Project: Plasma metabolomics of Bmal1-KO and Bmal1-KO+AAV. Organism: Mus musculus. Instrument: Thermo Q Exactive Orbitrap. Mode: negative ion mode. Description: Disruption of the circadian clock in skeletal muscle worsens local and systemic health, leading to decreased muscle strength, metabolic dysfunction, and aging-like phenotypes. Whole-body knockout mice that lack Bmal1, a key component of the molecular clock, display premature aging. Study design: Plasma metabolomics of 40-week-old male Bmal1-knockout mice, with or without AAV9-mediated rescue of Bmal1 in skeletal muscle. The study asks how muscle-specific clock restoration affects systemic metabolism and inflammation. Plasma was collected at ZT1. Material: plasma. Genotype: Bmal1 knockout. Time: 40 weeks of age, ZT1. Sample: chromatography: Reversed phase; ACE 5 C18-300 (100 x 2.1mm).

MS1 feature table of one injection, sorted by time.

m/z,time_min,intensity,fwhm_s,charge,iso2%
154.919,0.70,1.2e5,1,-,-
176.900,0.70,9.1e4,1,-,-
358.842,0.71,7.4e5,1,-,-
598.708,0.71,7.1e5,1,-,-
608.737,0.71,7.1e5,1,-,-
314.861,0.71,6.6e5,1,-,-
416.801,0.71,6.4e5,1,-,-
484.789,0.71,6.3e5,1,-,-
216.937,0.71,6.0e5,2,-,-
600.707,0.71,5.8e5,1,-,-
542.747,0.71,5.6e5,1,-,-
538.753,0.71,5.1e5,1,-,-
426.829,0.71,4.8e5,1,-,-
556.724,0.71,4.6e5,1,-,-
606.740,0.71,4.6e5,1,-,-
498.766,0.71,4.4e5,1,-,-
440.807,0.71,4.3e5,1,-,-
246.874,0.71,4.3e5,3,-,-
616.681,0.71,4.1e5,1,-,-
596.711,0.71,3.7e5,1,-,-
624.711,0.71,3.5e5,1,-,-
496.769,0.71,3.3e5,1,-,-
666.697,0.71,3.2e5,1,-,-
656.668,0.71,3.2e5,1,-,-
668.693,0.71,3.2e5,1,-,-
558.722,0.71,2.7e5,1,-,-
554.727,0.71,2.5e5,1,-,-
682.671,0.71,2.3e5,1,-,-
622.713,0.71,2.1e5,1,-,-
674.639,0.71,2.0e5,1,-,-
612.685,0.71,2.0e5,1,-,-
602.702,0.71,1.7e5,1,-,-
544.745,0.71,1.6e5,1,-,-
486.784,0.71,1.4e5,1,-,-
418.797,0.71,1.4e5,1,-,-
274.896,0.71,1.2e5,1,-,-
234.859,0.71,1.1e5,1,-,-
590.677,0.71,7.6e5,1,-,-
532.718,0.71,6.8e5,1,-,-
372.819,0.71,5.5e5,1,-,-
604.653,0.71,5.3e5,1,-,-
244.876,0.71,5.3e5,3,-,-
606.651,0.71,4.9e5,3,-,-
614.682,0.71,4.6e5,1,-,-
370.822,0.71,4.6e5,1,-,-
546.695,0.71,4.5e5,3,-,-
528.724,0.71,3.9e5,1,-,-
648.636,0.71,3.8e5,1,-,-
592.674,0.71,3.6e5,1,-,-
428.781,0.71,3.4e5,1,-,-
586.682,0.71,3.4e5,1,-,-
486.740,0.71,3.4e5,2,-,-
608.648,0.71,3.2e5,1,-,-
658.665,0.71,3.1e5,1,-,-
432.776,0.71,3.1e5,1,-,-
292.852,0.71,3.0e5,2,-,-
646.638,0.71,2.8e5,1,-,-
476.757,0.71,2.7e5,1,-,-
650.633,0.71,2.4e5,1,-,-
534.716,0.71,2.3e5,2,-,-
662.614,0.71,2.2e5,1,-,-
672.642,0.71,2.1e5,1,-,-
630.656,0.71,1.6e5,1,-,-
732.596,0.71,1.5e5,1,-,-
632.655,0.71,1.4e5,1,-,-
704.599,0.71,1.2e5,1,-,-
488.737,0.71,6.3e5,2,-,-
164.909,0.71,5.3e5,3,-,-
364.788,0.71,4.7e5,3,-,-
430.778,0.71,4.7e5,1,-,-
518.694,0.71,4.1e5,2,-,-
490.735,0.71,3.7e5,2,-,-
548.693,0.71,3.5e5,3,-,-
664.609,0.71,2.9e5,1,-,-
544.698,0.71,2.1e5,1,-,-
840.481,0.71,1.5e5,1,-,-
706.593,0.71,1.4e5,1,-,-
562.670,0.71,1.1e5,1,-,-
594.671,0.71,1.1e5,1,-,-
156.895,0.71,1.0e5,2,-,-
360.794,0.72,7.1e5,3,-,-
582.644,0.72,6.2e5,3,-,-
524.686,0.72,5.5e5,3,-,-
466.728,0.72,4.9e5,3,-,-
103.960,0.72,4.2e5,3,-,-
84.990,0.72,4.1e5,2,-,-
482.702,0.72,3.9e5,3,-,-
178.978,0.72,3.7e5,1,-,-
350.810,0.72,3.5e5,2,-,-
828.455,0.72,3.4e5,2,-,-
638.606,0.72,3.3e5,3,-,-
804.457,0.72,3.1e5,2,-,-
224.865,0.72,3.1e5,3,-,-
576.652,0.72,3.0e5,2,-,-
636.609,0.72,2.8e5,3,-,-
584.642,0.72,2.7e5,2,-,-
622.626,0.72,2.7e5,2,-,-
640.603,0.72,2.5e5,3,-,-
652.584,0.72,2.4e5,2,-,-
602.657,0.72,2.4e5,1,-,-
